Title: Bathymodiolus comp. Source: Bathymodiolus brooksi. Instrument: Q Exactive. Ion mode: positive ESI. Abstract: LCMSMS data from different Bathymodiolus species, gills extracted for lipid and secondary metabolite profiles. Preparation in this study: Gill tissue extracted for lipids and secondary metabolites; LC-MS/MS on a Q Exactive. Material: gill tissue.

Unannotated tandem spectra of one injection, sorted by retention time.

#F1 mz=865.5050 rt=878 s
VERY STRONG (above 60% of base peak) | 865.5068
MEDIUM (5-25%) | 559.2520 733.4656
WEAK (below 5%) | 357.4385 366.7862 515.3839 602.2617 734.4691 849.2246 859.5510

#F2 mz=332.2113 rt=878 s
VERY STRONG (above 60% of base peak) | 270.2697 332.2122
STRONG (25-60%) | 98.9845 260.8748 269.2666 304.8644
MEDIUM (5-25%) | 268.2634 271.2724 286.8534 303.8672

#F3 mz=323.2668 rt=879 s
VERY STRONG (above 60% of base peak) | 262.2138 294.8353
MEDIUM (5-25%) | 59.0499 232.8354 246.9101 256.8794 269.8920 276.8249 295.8360 300.8691

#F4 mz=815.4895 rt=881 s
VERY STRONG (above 60% of base peak) | 815.4892
MEDIUM (5-25%) | 559.2518 683.4481
WEAK (below 5%) | 180.1419 180.8423 231.8053 301.8580 321.1994 459.7386 783.0273

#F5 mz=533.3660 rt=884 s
VERY STRONG (above 60% of base peak) | 166.9091 221.0592 274.8717 338.8001 364.7795 394.9808 400.1066
STRONG (25-60%) | 69.9309

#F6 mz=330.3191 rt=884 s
VERY STRONG (above 60% of base peak) | 268.2633 269.2666
MEDIUM (5-25%) | 98.9845
WEAK (below 5%) | 258.8770 270.2698 302.8668 330.3168

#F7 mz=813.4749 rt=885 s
VERY STRONG (above 60% of base peak) | 813.4736
MEDIUM (5-25%) | 681.4275
WEAK (below 5%) | 156.1745 190.9328 460.1120 493.9494 541.2446

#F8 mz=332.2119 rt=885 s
VERY STRONG (above 60% of base peak) | 270.2697 332.2124
STRONG (25-60%) | 98.9845 260.8748 269.2666 304.8645
MEDIUM (5-25%) | 268.2632 271.2725 286.8538 303.8681

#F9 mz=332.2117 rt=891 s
VERY STRONG (above 60% of base peak) | 270.2696 332.2122
STRONG (25-60%) | 98.9845 260.8747 269.2663 304.8644
MEDIUM (5-25%) | 268.2631 271.2724 286.8541 303.8674

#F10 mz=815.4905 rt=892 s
VERY STRONG (above 60% of base peak) | 815.4893
MEDIUM (5-25%) | 559.2491
WEAK (below 5%) | 66.9936 412.4118 683.4430 784.8828

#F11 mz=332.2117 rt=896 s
VERY STRONG (above 60% of base peak) | 270.2697 332.2123
STRONG (25-60%) | 98.9845 260.8746 304.8645
MEDIUM (5-25%) | 268.2636 269.2667 271.2728 286.8540 303.8671

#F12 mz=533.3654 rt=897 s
VERY STRONG (above 60% of base peak) | 533.3605
WEAK (below 5%) | 121.9653 221.0598 233.7990 274.8704 329.2857 338.8000 344.1847 364.7792 491.2849

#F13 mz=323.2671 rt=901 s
VERY STRONG (above 60% of base peak) | 262.2141 294.8354
MEDIUM (5-25%) | 59.0499 232.8350 254.8826 256.8797 269.8922 295.8383 298.8730 323.2628

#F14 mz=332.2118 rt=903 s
VERY STRONG (above 60% of base peak) | 270.2698 332.2124
STRONG (25-60%) | 98.9846 260.8750 269.2668 304.8644
MEDIUM (5-25%) | 259.8778 268.2635 271.2726 303.8672

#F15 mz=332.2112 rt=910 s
VERY STRONG (above 60% of base peak) | 270.2696 332.2122
STRONG (25-60%) | 98.9846 260.8747 269.2665 304.8643
MEDIUM (5-25%) | 259.8780 268.2630 271.2728 303.8673

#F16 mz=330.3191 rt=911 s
VERY STRONG (above 60% of base peak) | 268.2633 269.2666
MEDIUM (5-25%) | 98.9846
WEAK (below 5%) | 258.8772 270.2696 302.8672

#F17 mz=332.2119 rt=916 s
VERY STRONG (above 60% of base peak) | 270.2696 332.2122
STRONG (25-60%) | 98.9845 260.8746 269.2665 304.8644
MEDIUM (5-25%) | 259.8777 268.2632 286.8537 303.8675

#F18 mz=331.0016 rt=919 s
VERY STRONG (above 60% of base peak) | 269.2666
STRONG (25-60%) | 98.9845
MEDIUM (5-25%) | 258.8771 268.2634 270.2697 302.8667
WEAK (below 5%) | 176.9891

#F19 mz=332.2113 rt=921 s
VERY STRONG (above 60% of base peak) | 270.2698 332.2124
STRONG (25-60%) | 98.9846 260.8747 269.2666 304.8643
MEDIUM (5-25%) | 268.2635 271.2732 286.8538 303.8670

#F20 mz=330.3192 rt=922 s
VERY STRONG (above 60% of base peak) | 268.2633 269.2666
MEDIUM (5-25%) | 98.9845
WEAK (below 5%) | 258.8770 270.2697 302.8668

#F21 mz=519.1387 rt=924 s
VERY STRONG (above 60% of base peak) | 299.0614
STRONG (25-60%) | 91.0580 167.0556
MEDIUM (5-25%) | 149.0450 239.0948 281.0515 300.0632 344.9749 359.0269 457.1716

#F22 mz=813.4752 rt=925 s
VERY STRONG (above 60% of base peak) | 813.4740
WEAK (below 5%) | 63.0653 159.0403 169.0099 380.4206 582.3683 730.0079

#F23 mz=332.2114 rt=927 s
VERY STRONG (above 60% of base peak) | 270.2698 332.2123
STRONG (25-60%) | 98.9846 260.8748 269.2666 304.8643
MEDIUM (5-25%) | 268.2632 271.2724 286.8545 303.8670

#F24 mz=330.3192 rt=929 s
VERY STRONG (above 60% of base peak) | 268.2633 269.2666
MEDIUM (5-25%) | 98.9846
WEAK (below 5%) | 258.8772 270.2699 302.8668

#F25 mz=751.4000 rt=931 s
VERY STRONG (above 60% of base peak) | 751.3942
MEDIUM (5-25%) | 67.0144 442.1684 604.3464 707.3725 733.3871
WEAK (below 5%) | 535.3243 689.3594 708.3762 734.3786

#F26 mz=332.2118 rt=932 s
VERY STRONG (above 60% of base peak) | 270.2697 332.2123
STRONG (25-60%) | 98.9846 260.8747 269.2667 304.8645
MEDIUM (5-25%) | 259.8775 268.2628 271.2730 303.8669

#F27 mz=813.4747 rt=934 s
VERY STRONG (above 60% of base peak) | 813.4763
WEAK (below 5%) | 109.0448 183.1059 231.2733 409.4485 445.2194 809.9578

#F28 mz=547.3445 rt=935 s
VERY STRONG (above 60% of base peak) | 547.3428
MEDIUM (5-25%) | 274.8714
WEAK (below 5%) | 89.0599 154.0328 159.9902 234.0552 311.2603 536.7054

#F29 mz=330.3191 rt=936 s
VERY STRONG (above 60% of base peak) | 268.2632
STRONG (25-60%) | 269.2665
MEDIUM (5-25%) | 98.9845
WEAK (below 5%) | 258.8770 270.2698 302.8665 330.3162

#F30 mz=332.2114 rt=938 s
VERY STRONG (above 60% of base peak) | 270.2697 332.2124
STRONG (25-60%) | 98.9845 260.8746 269.2667 304.8645
MEDIUM (5-25%) | 259.8772 271.2726 286.8537 303.8674

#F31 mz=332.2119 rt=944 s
VERY STRONG (above 60% of base peak) | 270.2698 332.2122
STRONG (25-60%) | 98.9845 260.8745 269.2666 304.8645
MEDIUM (5-25%) | 259.8777 268.2635 271.2722 303.8671

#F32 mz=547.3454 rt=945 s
VERY STRONG (above 60% of base peak) | 547.3417
MEDIUM (5-25%) | 274.8719
WEAK (below 5%) | 69.9347 89.0597 133.0593 133.0854 234.0524 311.2558 353.9134 531.3273

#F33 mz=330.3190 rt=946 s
VERY STRONG (above 60% of base peak) | 268.2632
STRONG (25-60%) | 269.2664
MEDIUM (5-25%) | 98.9845
WEAK (below 5%) | 258.8770 270.2695 302.8665

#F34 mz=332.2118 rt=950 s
VERY STRONG (above 60% of base peak) | 270.2697 332.2122
STRONG (25-60%) | 98.9845 260.8748 269.2666 304.8643
MEDIUM (5-25%) | 268.2635 271.2730 286.8528 303.8670

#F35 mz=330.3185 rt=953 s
VERY STRONG (above 60% of base peak) | 268.2633 269.2666
MEDIUM (5-25%) | 98.9846
WEAK (below 5%) | 258.8770 270.2698 302.8669 330.3161

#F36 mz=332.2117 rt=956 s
VERY STRONG (above 60% of base peak) | 270.2697 332.2123
STRONG (25-60%) | 98.9845 304.8645
MEDIUM (5-25%) | 260.8747 268.2636 269.2668 271.2724 286.8538 303.8673

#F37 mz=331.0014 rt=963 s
VERY STRONG (above 60% of base peak) | 269.2665
STRONG (25-60%) | 98.9845
MEDIUM (5-25%) | 258.8771 268.2632 270.2697 302.8668
WEAK (below 5%) | 176.9889 284.8557

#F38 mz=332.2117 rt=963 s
VERY STRONG (above 60% of base peak) | 270.2697 332.2122
STRONG (25-60%) | 98.9845 269.2665 304.8645
MEDIUM (5-25%) | 259.8781 260.8747 268.2633 271.2727 303.8671

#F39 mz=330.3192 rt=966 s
VERY STRONG (above 60% of base peak) | 268.2632 269.2665
MEDIUM (5-25%) | 98.9845 302.8668
WEAK (below 5%) | 258.8771 270.2696 330.3159

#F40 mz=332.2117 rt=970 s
VERY STRONG (above 60% of base peak) | 270.2697 332.2123
STRONG (25-60%) | 98.9846 260.8748 269.2667 304.8645
MEDIUM (5-25%) | 268.2633 271.2719 286.8533 303.8677

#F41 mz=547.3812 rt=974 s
VERY STRONG (above 60% of base peak) | 274.8712
STRONG (25-60%) | 89.0601
MEDIUM (5-25%) | 104.8927 185.0044 236.9083 488.8239

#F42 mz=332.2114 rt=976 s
VERY STRONG (above 60% of base peak) | 270.2698 332.2122
STRONG (25-60%) | 98.9845 260.8745 269.2665 304.8646
MEDIUM (5-25%) | 259.8777 268.2632 286.8536 303.8667

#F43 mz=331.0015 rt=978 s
VERY STRONG (above 60% of base peak) | 269.2666
STRONG (25-60%) | 98.9845
MEDIUM (5-25%) | 258.8769 268.2633 270.2697 302.8668

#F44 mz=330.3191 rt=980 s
VERY STRONG (above 60% of base peak) | 268.2632 269.2665
MEDIUM (5-25%) | 98.9846
WEAK (below 5%) | 258.8771 270.2695 302.8668

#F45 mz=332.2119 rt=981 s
VERY STRONG (above 60% of base peak) | 270.2698 332.2123
STRONG (25-60%) | 98.9846 260.8746 269.2669 304.8646
MEDIUM (5-25%) | 259.8778 268.2632 286.8544 303.8667

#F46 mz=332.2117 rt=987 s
VERY STRONG (above 60% of base peak) | 270.2697 332.2123
STRONG (25-60%) | 98.9846 260.8747 269.2668 304.8645
MEDIUM (5-25%) | 259.8778 268.2632 286.8535 303.8671

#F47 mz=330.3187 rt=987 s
VERY STRONG (above 60% of base peak) | 268.2634 269.2667
MEDIUM (5-25%) | 98.9846
WEAK (below 5%) | 258.8772 270.2701 302.8669 330.3174

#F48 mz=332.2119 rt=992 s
VERY STRONG (above 60% of base peak) | 270.2699 332.2124
STRONG (25-60%) | 98.9846 269.2667 304.8646
MEDIUM (5-25%) | 260.8748 268.2632 271.2730 286.8539 303.8671

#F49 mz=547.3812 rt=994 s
VERY STRONG (above 60% of base peak) | 547.3734
MEDIUM (5-25%) | 89.0603 274.8716
WEAK (below 5%) | 54.9391 189.9285 269.2091 278.8067 377.3404 431.8393

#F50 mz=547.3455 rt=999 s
VERY STRONG (above 60% of base peak) | 547.3517
MEDIUM (5-25%) | 274.8729
WEAK (below 5%) | 140.9596 175.0835 256.8616 364.7811

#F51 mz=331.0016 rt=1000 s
VERY STRONG (above 60% of base peak) | 269.2666
STRONG (25-60%) | 98.9845
MEDIUM (5-25%) | 258.8769 268.2634 270.2697 302.8668
WEAK (below 5%) | 176.9892

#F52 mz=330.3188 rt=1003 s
VERY STRONG (above 60% of base peak) | 268.2633 269.2666
MEDIUM (5-25%) | 98.9846 302.8669
WEAK (below 5%) | 258.8771 270.2696 330.3182

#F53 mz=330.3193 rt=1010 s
VERY STRONG (above 60% of base peak) | 268.2633 269.2666
MEDIUM (5-25%) | 98.9845 302.8668
WEAK (below 5%) | 258.8771 270.2695 330.3170

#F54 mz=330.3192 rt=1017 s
VERY STRONG (above 60% of base peak) | 268.2633 269.2666
MEDIUM (5-25%) | 98.9845
WEAK (below 5%) | 258.8771 270.2695 302.8670 330.3185

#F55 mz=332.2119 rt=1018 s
VERY STRONG (above 60% of base peak) | 270.2697 332.2121
STRONG (25-60%) | 98.9845 260.8746 269.2665 304.8643
MEDIUM (5-25%) | 259.8776 268.2630 286.8537 303.8675

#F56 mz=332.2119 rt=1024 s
VERY STRONG (above 60% of base peak) | 270.2698 332.2122
STRONG (25-60%) | 98.9845 260.8747 304.8646
MEDIUM (5-25%) | 259.8775 268.2637 269.2665 286.8538 303.8675

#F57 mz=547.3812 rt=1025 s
VERY STRONG (above 60% of base peak) | 66.9773 274.8726
STRONG (25-60%) | 66.9811 89.0602
MEDIUM (5-25%) | 171.0847 335.8125

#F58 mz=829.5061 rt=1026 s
VERY STRONG (above 60% of base peak) | 206.1037 829.5057
MEDIUM (5-25%) | 559.2505 697.4606
WEAK (below 5%) | 207.1085 224.8629 301.3253 311.1441

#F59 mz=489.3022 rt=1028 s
VERY STRONG (above 60% of base peak) | 489.2969
MEDIUM (5-25%) | 177.0329 311.2586
WEAK (below 5%) | 73.0112 132.0476 162.0224 179.0370 217.0635 218.0483 362.7843

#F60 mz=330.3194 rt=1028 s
VERY STRONG (above 60% of base peak) | 268.2633 269.2666
MEDIUM (5-25%) | 98.9845 302.8667
WEAK (below 5%) | 258.8770 270.2697 330.3179

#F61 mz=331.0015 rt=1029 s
VERY STRONG (above 60% of base peak) | 269.2666
STRONG (25-60%) | 98.9845
MEDIUM (5-25%) | 258.8771 268.2633 270.2697 302.8668
WEAK (below 5%) | 176.9892 284.8556

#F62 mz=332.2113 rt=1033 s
VERY STRONG (above 60% of base peak) | 270.2697 332.2121
STRONG (25-60%) | 98.9846 260.8748 269.2666 304.8644
MEDIUM (5-25%) | 259.8772 268.2632 286.8539 303.8673

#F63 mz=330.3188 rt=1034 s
VERY STRONG (above 60% of base peak) | 268.2632
STRONG (25-60%) | 269.2664
MEDIUM (5-25%) | 98.9845
WEAK (below 5%) | 258.8771 270.2699 302.8666

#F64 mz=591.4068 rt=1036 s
VERY STRONG (above 60% of base peak) | 591.4111
MEDIUM (5-25%) | 66.9782 66.9821 497.1071
WEAK (below 5%) | 81.0702 130.8327 139.0153 216.8845 254.9166 453.1186

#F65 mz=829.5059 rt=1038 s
VERY STRONG (above 60% of base peak) | 829.5067
STRONG (25-60%) | 206.1036
MEDIUM (5-25%) | 559.2514 697.4655
WEAK (below 5%) | 191.0802 204.0873 207.1079 471.4108 641.8182

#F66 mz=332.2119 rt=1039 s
VERY STRONG (above 60% of base peak) | 270.2697 332.2123
STRONG (25-60%) | 98.9845 260.8746 304.8645
MEDIUM (5-25%) | 259.8777 268.2630 269.2668 286.8538 303.8673

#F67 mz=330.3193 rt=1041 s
VERY STRONG (above 60% of base peak) | 268.2632
STRONG (25-60%) | 269.2665
MEDIUM (5-25%) | 98.9845
WEAK (below 5%) | 258.8772 270.2693 302.8668

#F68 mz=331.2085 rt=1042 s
VERY STRONG (above 60% of base peak) | 269.2665 331.2087
STRONG (25-60%) | 98.9845
MEDIUM (5-25%) | 258.8768 268.2633 270.2700 302.8667
WEAK (below 5%) | 176.9890 284.8558

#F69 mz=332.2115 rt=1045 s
VERY STRONG (above 60% of base peak) | 270.2697 332.2120
STRONG (25-60%) | 98.9845 260.8746 269.2666 304.8643
MEDIUM (5-25%) | 259.8776 268.2631 286.8538 303.8670

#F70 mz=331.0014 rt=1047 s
VERY STRONG (above 60% of base peak) | 269.2665
STRONG (25-60%) | 98.9845
MEDIUM (5-25%) | 258.8768 268.2632 270.2696 302.8666
WEAK (below 5%) | 284.8552

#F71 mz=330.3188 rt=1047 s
VERY STRONG (above 60% of base peak) | 268.2633
STRONG (25-60%) | 269.2665
MEDIUM (5-25%) | 98.9845
WEAK (below 5%) | 258.8769 270.2696 302.8669

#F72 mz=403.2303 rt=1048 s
VERY STRONG (above 60% of base peak) | 403.2298
STRONG (25-60%) | 283.2629
MEDIUM (5-25%) | 67.0724 129.0182 157.0129 185.0810 284.2661 323.1732 341.1834 359.1369

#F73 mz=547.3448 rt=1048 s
VERY STRONG (above 60% of base peak) | 547.3516
WEAK (below 5%) | 85.0836 89.0602 133.0858 195.2291 274.8721 407.0238 480.0888

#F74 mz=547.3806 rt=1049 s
VERY STRONG (above 60% of base peak) | 89.0599 274.8719
STRONG (25-60%) | 93.9588 102.1260 279.0422 346.8966 429.8618 482.0761 489.3239

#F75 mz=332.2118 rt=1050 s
VERY STRONG (above 60% of base peak) | 270.2698 332.2122
STRONG (25-60%) | 98.9846 260.8749 304.8645
MEDIUM (5-25%) | 268.2633 269.2668 271.2722 286.8538 303.8672

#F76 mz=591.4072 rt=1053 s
VERY STRONG (above 60% of base peak) | 591.4113
MEDIUM (5-25%) | 67.0576 139.0156 497.1095
WEAK (below 5%) | 89.0606 90.9770 98.9843 254.9167 256.9142 545.3617

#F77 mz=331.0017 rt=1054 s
VERY STRONG (above 60% of base peak) | 269.2667
STRONG (25-60%) | 98.9845
MEDIUM (5-25%) | 258.8770 268.2633 270.2699 302.8668
WEAK (below 5%) | 176.9891 284.8557

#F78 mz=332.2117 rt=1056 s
VERY STRONG (above 60% of base peak) | 270.2699 332.2123
STRONG (25-60%) | 98.9846 260.8749 304.8647
MEDIUM (5-25%) | 259.8774 268.2637 269.2668 286.8541 303.8676

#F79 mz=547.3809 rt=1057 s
VERY STRONG (above 60% of base peak) | 274.8708 375.9691 394.9564 453.1742
STRONG (25-60%) | 213.1520

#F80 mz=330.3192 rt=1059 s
VERY STRONG (above 60% of base peak) | 268.2633 269.2665
MEDIUM (5-25%) | 98.9845 302.8670
WEAK (below 5%) | 258.8771 270.2699 330.3175

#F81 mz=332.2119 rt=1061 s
VERY STRONG (above 60% of base peak) | 270.2697 332.2121
STRONG (25-60%) | 98.9845 260.8745 269.2664 304.8642
MEDIUM (5-25%) | 259.8776 268.2632 271.2723 303.8669

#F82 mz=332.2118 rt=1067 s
VERY STRONG (above 60% of base peak) | 270.2697 332.2122
STRONG (25-60%) | 98.9845 260.8747 304.8643
MEDIUM (5-25%) | 268.2632 269.2667 271.2726 286.8539 303.8670

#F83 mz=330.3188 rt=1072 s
VERY STRONG (above 60% of base peak) | 268.2632
STRONG (25-60%) | 269.2664
MEDIUM (5-25%) | 98.9845
WEAK (below 5%) | 258.8767 270.2694 302.8664 330.3174

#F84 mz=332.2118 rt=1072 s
VERY STRONG (above 60% of base peak) | 270.2699 332.2124
STRONG (25-60%) | 98.9846 260.8748 304.8645
MEDIUM (5-25%) | 259.8780 268.2633 269.2669 286.8539 303.8675

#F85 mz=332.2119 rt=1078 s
VERY STRONG (above 60% of base peak) | 270.2698 332.2123
STRONG (25-60%) | 98.9846 260.8748 269.2668 304.8645
MEDIUM (5-25%) | 268.2636 271.2728 286.8541 303.8670

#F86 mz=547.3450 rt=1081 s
VERY STRONG (above 60% of base peak) | 547.3501
WEAK (below 5%) | 89.0603 133.0850 167.9573 274.8732 364.7762

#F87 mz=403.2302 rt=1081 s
VERY STRONG (above 60% of base peak) | 283.2630 403.2295
MEDIUM (5-25%) | 129.0183 185.0806 284.2665 323.1740 341.1830 359.1376
WEAK (below 5%) | 157.0131 331.2082

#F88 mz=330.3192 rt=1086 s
VERY STRONG (above 60% of base peak) | 268.2632
STRONG (25-60%) | 269.2665
MEDIUM (5-25%) | 98.9845
WEAK (below 5%) | 258.8770 270.2701 302.8668 330.3184

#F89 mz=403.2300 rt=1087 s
VERY STRONG (above 60% of base peak) | 283.2629 403.2297
MEDIUM (5-25%) | 185.0809 284.2663 331.2079 359.1386
WEAK (below 5%) | 129.0182 157.0134 313.1982 323.1722

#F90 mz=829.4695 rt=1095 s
VERY STRONG (above 60% of base peak) | 206.1036
MEDIUM (5-25%) | 104.1074 204.0878
WEAK (below 5%) | 101.0599 205.0916 207.1060

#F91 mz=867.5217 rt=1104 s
VERY STRONG (above 60% of base peak) | 867.5218
MEDIUM (5-25%) | 559.2505 735.4768
WEAK (below 5%) | 104.1075 328.3658 400.3142 427.2129 559.3320 560.2538 736.4849

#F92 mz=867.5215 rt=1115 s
VERY STRONG (above 60% of base peak) | 867.5210
MEDIUM (5-25%) | 559.2516 735.4848
WEAK (below 5%) | 104.1076 389.7675 394.7733 427.2113 560.2531 608.5079 736.4808

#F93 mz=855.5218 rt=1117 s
VERY STRONG (above 60% of base peak) | 855.5208
MEDIUM (5-25%) | 104.1074 559.2508 723.4700
WEAK (below 5%) | 181.0855 278.7575 321.8346 333.9788 456.4659

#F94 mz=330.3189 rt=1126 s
VERY STRONG (above 60% of base peak) | 268.2633 269.2666
MEDIUM (5-25%) | 98.9846
WEAK (below 5%) | 258.8772 270.2693 302.8666 330.3186

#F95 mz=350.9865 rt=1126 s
VERY STRONG (above 60% of base peak) | 101.0601 290.2451
STRONG (25-60%) | 139.0154 272.9825 274.9790 350.9865
MEDIUM (5-25%) | 59.0500 175.1485 259.2062 274.8724

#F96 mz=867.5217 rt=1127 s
VERY STRONG (above 60% of base peak) | 867.5215
MEDIUM (5-25%) | 559.2507
WEAK (below 5%) | 72.0960 104.1076 624.6880 735.4744

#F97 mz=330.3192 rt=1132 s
VERY STRONG (above 60% of base peak) | 268.2631
STRONG (25-60%) | 269.2664
MEDIUM (5-25%) | 98.9845
WEAK (below 5%) | 258.8769 270.2693 302.8666 330.3176

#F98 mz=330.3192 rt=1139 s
VERY STRONG (above 60% of base peak) | 268.2633
STRONG (25-60%) | 269.2666
MEDIUM (5-25%) | 98.9846
WEAK (below 5%) | 258.8771 270.2698 302.8670

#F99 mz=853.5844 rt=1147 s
VERY STRONG (above 60% of base peak) | 853.5864
WEAK (below 5%) | 104.1074 115.8822 161.9861 180.2326 288.2821 453.1371 543.0340 734.2385

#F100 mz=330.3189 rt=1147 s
VERY STRONG (above 60% of base peak) | 268.2633
STRONG (25-60%) | 269.2666
MEDIUM (5-25%) | 98.9846
WEAK (below 5%) | 258.8771 270.2697 302.8670

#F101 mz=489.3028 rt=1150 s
VERY STRONG (above 60% of base peak) | 489.2984
MEDIUM (5-25%) | 409.2240 447.1819
WEAK (below 5%) | 57.0704 81.0706 177.0323 252.8981 336.8028 362.7773 429.1675

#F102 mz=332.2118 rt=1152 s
VERY STRONG (above 60% of base peak) | 270.2697 332.2122
STRONG (25-60%) | 98.9845 304.8644
MEDIUM (5-25%) | 259.8776 260.8745 268.2632 269.2667 286.8537 303.8675

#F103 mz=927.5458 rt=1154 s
VERY STRONG (above 60% of base peak) | 311.2581 335.2582
MEDIUM (5-25%) | 83.1174 175.1454

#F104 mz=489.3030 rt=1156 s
VERY STRONG (above 60% of base peak) | 489.2988
STRONG (25-60%) | 447.1819
MEDIUM (5-25%) | 409.2280 429.1703
WEAK (below 5%) | 177.0329 228.9778 252.8990 270.9108 336.8007 465.1920

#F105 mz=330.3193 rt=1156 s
VERY STRONG (above 60% of base peak) | 268.2633
STRONG (25-60%) | 269.2666
MEDIUM (5-25%) | 98.9846
WEAK (below 5%) | 258.8772 270.2699 302.8666

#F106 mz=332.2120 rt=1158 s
VERY STRONG (above 60% of base peak) | 270.2697 332.2123
STRONG (25-60%) | 98.9845 260.8748 304.8644
MEDIUM (5-25%) | 268.2628 269.2665 271.2720 286.8539 303.8674

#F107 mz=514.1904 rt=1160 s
VERY STRONG (above 60% of base peak) | 221.9503
STRONG (25-60%) | 218.9394 277.9765 453.1362 471.1449
MEDIUM (5-25%) | 239.9605 299.1345 397.1110 451.1221 469.1324

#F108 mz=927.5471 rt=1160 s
VERY STRONG (above 60% of base peak) | 311.2587 335.2571
MEDIUM (5-25%) | 243.2104 304.2632 336.2618 431.2141 432.2188 435.1841 475.2633 569.7935

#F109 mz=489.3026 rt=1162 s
VERY STRONG (above 60% of base peak) | 489.2982
STRONG (25-60%) | 447.1819
MEDIUM (5-25%) | 409.2283 429.1707
WEAK (below 5%) | 59.0499 81.0703 89.0598 177.0339 362.7844 465.1916

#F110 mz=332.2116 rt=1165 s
VERY STRONG (above 60% of base peak) | 270.2697 332.2122
STRONG (25-60%) | 98.9845 304.8646
MEDIUM (5-25%) | 259.8776 260.8747 268.2630 269.2667 286.8535 303.8673

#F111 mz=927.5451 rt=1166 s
VERY STRONG (above 60% of base peak) | 311.2577 335.2573
MEDIUM (5-25%) | 311.2920 312.2628 431.2183 693.4082 709.1173
WEAK (below 5%) | 93.1156 269.7381

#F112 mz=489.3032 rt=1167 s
VERY STRONG (above 60% of base peak) | 489.2975
STRONG (25-60%) | 447.1819
MEDIUM (5-25%) | 409.2259
WEAK (below 5%) | 177.0320 252.9003 270.9113 362.7825 373.1346 429.1720 465.1944

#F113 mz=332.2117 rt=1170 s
VERY STRONG (above 60% of base peak) | 270.2697 332.2122
STRONG (25-60%) | 98.9845 260.8746 304.8644
MEDIUM (5-25%) | 259.8778 268.2639 269.2668 286.8539 303.8671

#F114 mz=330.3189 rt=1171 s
VERY STRONG (above 60% of base peak) | 268.2633 269.2665
MEDIUM (5-25%) | 98.9845 302.8669
WEAK (below 5%) | 258.8770 270.2698 330.3179

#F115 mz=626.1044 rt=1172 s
VERY STRONG (above 60% of base peak) | 580.0990 582.1148
STRONG (25-60%) | 363.9117 521.0658 626.1040
MEDIUM (5-25%) | 307.8864 345.8995 471.1452 473.1455 581.1090

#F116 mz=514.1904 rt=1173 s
VERY STRONG (above 60% of base peak) | 221.9502
STRONG (25-60%) | 218.9394 277.9763 453.1353 471.1452
MEDIUM (5-25%) | 239.9605 299.1343 397.1119 451.1216 469.1345

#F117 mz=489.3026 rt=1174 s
VERY STRONG (above 60% of base peak) | 489.2980
STRONG (25-60%) | 447.1812
MEDIUM (5-25%) | 409.2276
WEAK (below 5%) | 81.0700 89.0596 138.1501 177.0317 362.7840 410.2264 429.1664

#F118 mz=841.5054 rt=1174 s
VERY STRONG (above 60% of base peak) | 841.5054
MEDIUM (5-25%) | 66.9762 709.4674
WEAK (below 5%) | 129.9487 192.1150 273.8114 277.9731 547.9448 728.7936
